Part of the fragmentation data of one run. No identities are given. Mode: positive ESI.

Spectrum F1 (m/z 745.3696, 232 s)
86.0976; 7% | 183.1481; 72% | 189.0908; 8% | 189.1195; 12% | 203.0675; 10% | 211.1432; 47% | 212.1471; 9% | 258.1056; 7% | 260.0811; 15% | 284.1609; 12% | 286.1746; 100% | 287.1777; 18% | 311.0833; 7% | 319.1214; 10% | 347.1178; 6% | 355.0457; 10% | 434.1556; 7% | 545.1785; 7% | 545.3250; 7% | 563.1931; 8% | 567.2589; 7% | 586.0504; 7% | 614.4532; 9% | 668.2687; 7% | 708.2995; 7% | 711.8333; 8% | 724.7939; 7% | 743.8592; 8%

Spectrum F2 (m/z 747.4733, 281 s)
115.0863; 42% | 120.0795; 44% | 129.1015; 27% | 136.0751; 30% | 169.0936; 23% | 181.0946; 25% | 183.1497; 61% | 198.1238; 31% | 199.1080; 25% | 200.1372; 25% | 209.0915; 24% | 211.1430; 75% | 217.1320; 34% | 226.1184; 100% | 226.1515; 28% | 227.1010; 35% | 233.1277; 64% | 240.1350; 29% | 245.1253; 40% | 248.1615; 21% | 261.1228; 22% | 268.1660; 25% | 340.1679; 38% | 367.2343; 24% | 410.2371; 25% | 453.2342; 26% | 460.2130; 22% | 465.2171; 20%

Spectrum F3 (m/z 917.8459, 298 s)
101.0705; 21% | 110.0714; 15% | 129.1015; 15% | 183.1484; 52% | 197.1263; 16% | 198.1211; 15% | 200.1371; 20% | 211.1427; 61% | 212.1425; 13% | 217.1327; 15% | 226.1177; 100% | 226.1564; 25% | 227.1186; 15% | 233.1288; 15% | 261.1226; 13% | 323.1707; 18% | 325.1843; 13% | 327.1606; 15% | 354.1729; 14% | 436.2531; 21% | 440.2469; 13% | 470.2438; 15% | 507.2222; 28% | 511.2910; 22% | 598.3090; 13% | 624.3665; 29% | 729.4135; 16% | 730.4118; 15%

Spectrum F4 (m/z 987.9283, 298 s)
110.0698; 28% | 126.0547; 12% | 129.1005; 16% | 171.1121; 12% | 183.1480; 52% | 198.1257; 31% | 211.1450; 44% | 217.1319; 14% | 226.1173; 100% | 226.1570; 20% | 227.1220; 30% | 230.1169; 15% | 323.1727; 52% | 354.1778; 19% | 355.1715; 14% | 366.1320; 22% | 415.2524; 16% | 436.2574; 18% | 437.2511; 18% | 453.2469; 16% | 470.2468; 14% | 483.2839; 13% | 624.3638; 13% | 663.4144; 26% | 697.3528; 14% | 788.4011; 18% | 890.0155; 15% | 946.3254; 15%

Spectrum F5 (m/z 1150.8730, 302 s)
115.0848; 16% | 169.1293; 17% | 183.1476; 30% | 198.1235; 15% | 211.1419; 39% | 226.1176; 100% | 226.1501; 15% | 242.1463; 13% | 309.1506; 16% | 323.1670; 20% | 327.1714; 13% | 339.1941; 12% | 340.1623; 19% | 356.1930; 14% | 366.1318; 12% | 379.1809; 12% | 408.2577; 17% | 436.2562; 31% | 437.2560; 18% | 440.2475; 13% | 473.2312; 12% | 511.2908; 17% | 578.3239; 12% | 622.3549; 13% | 624.3791; 29% | 776.4802; 12% | 946.5344; 14% | 1060.6417; 14%

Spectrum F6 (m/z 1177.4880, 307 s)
101.0729; 11% | 169.1368; 11% | 183.1474; 41% | 198.1224; 17% | 211.1467; 21% | 226.1183; 100% | 227.1054; 12% | 245.1302; 20% | 309.1538; 15% | 323.1711; 16% | 327.1684; 11% | 339.2036; 14% | 341.1823; 30% | 354.1742; 12% | 367.2268; 10% | 408.2590; 13% | 422.2429; 12% | 436.2516; 13% | 437.2536; 12% | 470.2384; 10% | 511.2859; 14% | 512.2927; 12% | 598.3066; 19% | 667.3662; 10% | 905.5026; 11% | 966.1161; 10% | 1059.6643; 11% | 1173.8500; 10%

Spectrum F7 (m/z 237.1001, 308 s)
123.0114; 2% | 131.0265; 2% | 149.0787; 2% | 157.0887; 2% | 161.0099; 2% | 161.9630; 2% | 162.0933; 2% | 162.9191; 2% | 178.1231; 5% | 183.0690; 11% | 201.0772; 9% | 201.2406; 2% | 202.0813; 3% | 219.0872; 20% | 222.9783; 2% | 231.8410; 2% | 237.0992; 100%

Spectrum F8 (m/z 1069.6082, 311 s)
110.0693; 22% | 115.0885; 26% | 136.0753; 19% | 183.1489; 77% | 211.1439; 67% | 226.1184; 100% | 226.1546; 31% | 260.1107; 21% | 309.1566; 25% | 323.1729; 50% | 327.1639; 29% | 339.1993; 24% | 354.1782; 33% | 388.1659; 19% | 436.2538; 43% | 453.2507; 20% | 470.2415; 20% | 511.2892; 23% | 572.3291; 20% | 598.3028; 37% | 624.3692; 38% | 626.3871; 21% | 640.3838; 36% | 640.8879; 25% | 697.3708; 24% | 753.4512; 25% | 784.9510; 18% | 1059.6216; 21%

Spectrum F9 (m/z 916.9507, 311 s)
110.0717; 30% | 115.0856; 16% | 183.1490; 72% | 198.1238; 31% | 200.1402; 16% | 211.1446; 59% | 217.1324; 19% | 226.1193; 100% | 226.1539; 23% | 257.1227; 19% | 268.1309; 20% | 309.1571; 18% | 323.1720; 47% | 327.1638; 22% | 354.1749; 26% | 436.2544; 27% | 453.2464; 16% | 507.2227; 19% | 511.2865; 31% | 552.3165; 16% | 583.8434; 17% | 598.3032; 24% | 606.3610; 19% | 624.3741; 19% | 640.3828; 24% | 640.8817; 17% | 729.4044; 17% | 753.4429; 23%

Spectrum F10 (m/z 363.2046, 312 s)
183.0715; 5% | 201.0795; 11% | 219.0884; 21% | 237.1006; 100% | 255.1127; 6% | 256.1135; 5%

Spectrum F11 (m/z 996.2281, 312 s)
110.0708; 20% | 183.1485; 39% | 197.1298; 20% | 198.1219; 27% | 205.1157; 15% | 211.1440; 38% | 226.1177; 100% | 227.1192; 14% | 268.1309; 35% | 286.1384; 43% | 309.1564; 23% | 323.1686; 27% | 327.1654; 19% | 354.1784; 41% | 371.2271; 14% | 381.2137; 28% | 388.1651; 14% | 396.2212; 18% | 399.2270; 32% | 408.2564; 16% | 426.2375; 13% | 436.2549; 41% | 453.2437; 22% | 470.2408; 14% | 511.2852; 26% | 598.3099; 15% | 624.3746; 26% | 946.5378; 16%

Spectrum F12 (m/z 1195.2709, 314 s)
183.1471; 36% | 198.1242; 21% | 211.1430; 38% | 226.1172; 100% | 242.1498; 20% | 257.1217; 23% | 260.1035; 18% | 268.1301; 56% | 286.1411; 41% | 323.1702; 20% | 327.1639; 29% | 354.1766; 20% | 371.2268; 42% | 381.2151; 56% | 399.2208; 64% | 436.2551; 73% | 453.2443; 19% | 511.2884; 39% | 572.3265; 21% | 598.2974; 20% | 624.3706; 40% | 862.4797; 21% | 905.4854; 26% | 946.5308; 25% | 1059.6165; 19% | 1060.5974; 36% | 1143.6472; 33% | 1144.6660; 26%

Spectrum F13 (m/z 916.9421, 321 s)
115.0850; 17% | 157.0950; 17% | 169.0969; 13% | 183.1476; 30% | 198.1223; 18% | 211.1432; 40% | 212.1507; 19% | 217.1343; 18% | 226.1184; 100% | 226.1517; 12% | 245.1271; 16% | 334.1858; 12% | 339.2017; 12% | 354.1774; 30% | 355.1759; 12% | 396.2210; 18% | 397.2165; 13% | 408.2276; 12% | 436.2501; 14% | 438.3089; 13% | 470.2501; 13% | 509.3112; 12% | 511.2908; 14% | 598.3032; 16% | 624.3646; 20% | 626.3791; 12% | 640.3896; 18% | 669.3898; 14%

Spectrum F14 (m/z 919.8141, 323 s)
110.0719; 22% | 159.0909; 13% | 169.1323; 16% | 181.0941; 17% | 183.1496; 43% | 198.1235; 14% | 211.1452; 29% | 212.1378; 18% | 226.1195; 100% | 245.1290; 17% | 295.1781; 13% | 323.1697; 19% | 325.1881; 13% | 327.1649; 17% | 340.1604; 20% | 354.1757; 33% | 408.2256; 15% | 420.2328; 16% | 436.2162; 13% | 436.2586; 13% | 444.2388; 14% | 452.2774; 17% | 453.2439; 21% | 464.2192; 12% | 507.2254; 16% | 624.3762; 20% | 663.4479; 13% | 873.5573; 13%

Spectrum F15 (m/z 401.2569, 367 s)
211.1006; 12% | 229.1103; 16% | 247.1218; 60% | 249.1531; 6% | 265.1317; 100% | 266.1365; 10% | 283.1418; 12%

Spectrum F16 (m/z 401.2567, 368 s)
211.0987; 17% | 229.1124; 20% | 247.1219; 51% | 248.1221; 6% | 249.1576; 5% | 265.1313; 100% | 266.1336; 8% | 283.1428; 6% | 309.1739; 5%

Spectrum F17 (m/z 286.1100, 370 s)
112.9789; 6% | 139.0477; 6% | 147.0309; 8% | 153.0187; 8% | 163.0853; 6% | 172.9513; 9% | 189.0074; 7% | 193.0735; 8% | 211.1008; 7% | 211.1273; 11% | 212.0988; 8% | 227.1271; 6% | 229.1112; 22% | 231.0851; 7% | 247.0786; 6% | 247.1213; 45% | 261.0498; 7% | 265.0869; 9% | 265.1348; 100% | 266.1045; 9% | 281.1080; 12% | 283.1475; 7% | 284.1101; 7%

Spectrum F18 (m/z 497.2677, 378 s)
95.0844; 10% | 120.9646; 12% | 136.9298; 6% | 149.0083; 6% | 176.9908; 7% | 195.0038; 12% | 196.9795; 6% | 208.9684; 6% | 217.0448; 6% | 222.8994; 6% | 227.9765; 7% | 231.1225; 5% | 244.9268; 6% | 246.9842; 6% | 305.9457; 7% | 319.2437; 6% | 337.1972; 9% | 337.2742; 30% | 377.2682; 8% | 395.1962; 6% | 431.1782; 6% | 439.2184; 12% | 441.8437; 7% | 455.1852; 19% | 457.2332; 100% | 473.1954; 22% | 474.2084; 11% | 485.7161; 6%

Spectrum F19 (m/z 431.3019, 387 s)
95.0919; 5% | 112.0279; 22% | 119.0008; 5% | 131.0007; 56% | 149.0119; 59% | 166.0913; 5% | 167.0215; 65% | 175.0278; 5% | 183.1732; 13% | 185.0319; 8% | 203.1111; 50% | 212.1134; 7% | 223.0491; 100% | 224.0533; 8% | 239.1319; 18% | 257.1414; 38% | 257.2125; 19% | 258.1461; 7% | 275.1526; 86% | 276.1571; 8% | 293.1649; 33% | 294.1925; 32% | 294.6964; 9% | 313.1680; 5% | 331.1788; 62% | 332.1801; 13% | 349.1875; 69% | 350.1918; 9%

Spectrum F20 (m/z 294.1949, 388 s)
97.0977; 5% | 98.9763; 6% | 112.0255; 7% | 112.9915; 7% | 131.0002; 37% | 132.0031; 4% | 149.0106; 51% | 165.0390; 5% | 167.0203; 54% | 220.2138; 4% | 223.0504; 15% | 239.1310; 23% | 257.1425; 24% | 257.2094; 14% | 275.1530; 100% | 276.1543; 17% | 277.1519; 4%

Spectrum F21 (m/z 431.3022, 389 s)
110.1046; 6% | 112.0319; 10% | 130.9996; 47% | 149.0120; 32% | 167.0224; 49% | 194.1054; 11% | 203.1069; 36% | 209.0321; 8% | 214.1191; 7% | 223.0485; 99% | 224.0464; 9% | 239.1309; 26% | 240.1308; 7% | 246.9884; 6% | 257.1424; 25% | 257.2112; 14% | 275.1530; 100% | 276.1552; 12% | 293.1597; 46% | 294.1658; 13% | 294.1946; 25% | 303.1956; 6% | 310.1746; 7% | 313.1645; 15% | 331.1780; 64% | 332.1754; 7% | 349.1887; 78% | 350.1925; 21%

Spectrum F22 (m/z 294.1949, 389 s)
97.0210; 7% | 98.9792; 16% | 112.9870; 6% | 114.0868; 5% | 116.9718; 7% | 119.0022; 6% | 121.0278; 7% | 131.0037; 26% | 132.0027; 6% | 132.9990; 7% | 134.9934; 6% | 136.9276; 8% | 149.0133; 58% | 167.0226; 61% | 168.9708; 5% | 180.1424; 6% | 183.0162; 6% | 194.9596; 7% | 223.0435; 14% | 239.1331; 27% | 240.1280; 5% | 255.1234; 7% | 257.1404; 38% | 258.1417; 7% | 273.1430; 10% | 275.1511; 100% | 276.1540; 25% | 283.0303; 5%

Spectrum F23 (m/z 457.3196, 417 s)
239.1322; 18% | 257.1429; 23% | 275.1526; 100% | 276.1571; 13% | 277.1863; 6% | 293.1632; 46% | 294.1667; 6% | 311.1749; 4%

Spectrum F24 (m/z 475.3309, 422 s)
239.1304; 14% | 257.1409; 19% | 275.1532; 100% | 276.1532; 8% | 293.1616; 37% | 457.3254; 5%

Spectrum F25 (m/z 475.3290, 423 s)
239.1278; 18% | 257.1430; 28% | 275.1532; 100% | 276.1551; 14% | 291.1231; 4% | 293.1627; 45% | 294.1711; 6% | 311.1701; 17% | 439.3091; 4%

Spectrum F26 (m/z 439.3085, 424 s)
239.1317; 7% | 257.1399; 17% | 275.1531; 100% | 276.1548; 9% | 293.1634; 36% | 307.1550; 5% | 311.1763; 5%

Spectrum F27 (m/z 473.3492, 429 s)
112.0289; 51% | 113.0265; 6% | 121.0344; 22% | 130.0340; 6% | 131.0018; 34% | 134.9968; 6% | 149.0120; 34% | 167.0214; 32% | 168.0209; 10% | 191.0213; 5% | 211.2088; 7% | 217.1266; 47% | 223.0485; 100% | 224.0530; 6% | 241.0629; 9% | 285.1691; 19% | 303.1833; 62% | 304.1891; 9% | 307.1765; 5% | 321.1962; 17% | 322.2167; 13% | 322.7234; 11% | 323.2411; 7% | 339.2193; 6% | 359.2093; 35% | 360.2042; 6% | 377.2222; 17% | 378.2247; 10%

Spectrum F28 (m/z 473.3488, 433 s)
112.0276; 26% | 131.0012; 20% | 149.0124; 24% | 167.0224; 31% | 185.0321; 7% | 217.1270; 67% | 218.1280; 8% | 223.0493; 78% | 224.0517; 6% | 226.1340; 8% | 267.1615; 23% | 268.1677; 6% | 285.1716; 26% | 285.2398; 8% | 303.1844; 100% | 304.1902; 12% | 305.1867; 5% | 321.1925; 18% | 322.1934; 5% | 322.2270; 50% | 322.7260; 14% | 323.2291; 8% | 341.2016; 8% | 359.2101; 52% | 360.2138; 12% | 361.2100; 4% | 377.2215; 34% | 378.2226; 8%

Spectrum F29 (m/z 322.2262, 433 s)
95.0826; 4% | 109.1009; 6% | 112.0288; 6% | 123.1166; 5% | 131.0018; 19% | 149.0111; 34% | 167.0236; 25% | 185.0337; 6% | 211.2058; 8% | 223.0484; 30% | 229.2202; 4% | 247.2283; 4% | 267.1657; 16% | 268.1669; 6% | 285.1726; 33% | 285.2434; 19% | 286.1725; 5% | 303.1838; 100% | 304.1878; 21%

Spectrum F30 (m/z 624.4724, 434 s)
217.1266; 21% | 223.0486; 6% | 226.1326; 4% | 303.1852; 6% | 322.2261; 53% | 322.7278; 20% | 323.2292; 6% | 325.2350; 100% | 326.2381; 7% | 359.2111; 10% | 377.2218; 6% | 622.0290; 18%

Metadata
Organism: Homo sapiens
Mass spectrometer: maXis
Material: breast milk
Clinical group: healthy
Extract: methanol-water (4:1)
Method: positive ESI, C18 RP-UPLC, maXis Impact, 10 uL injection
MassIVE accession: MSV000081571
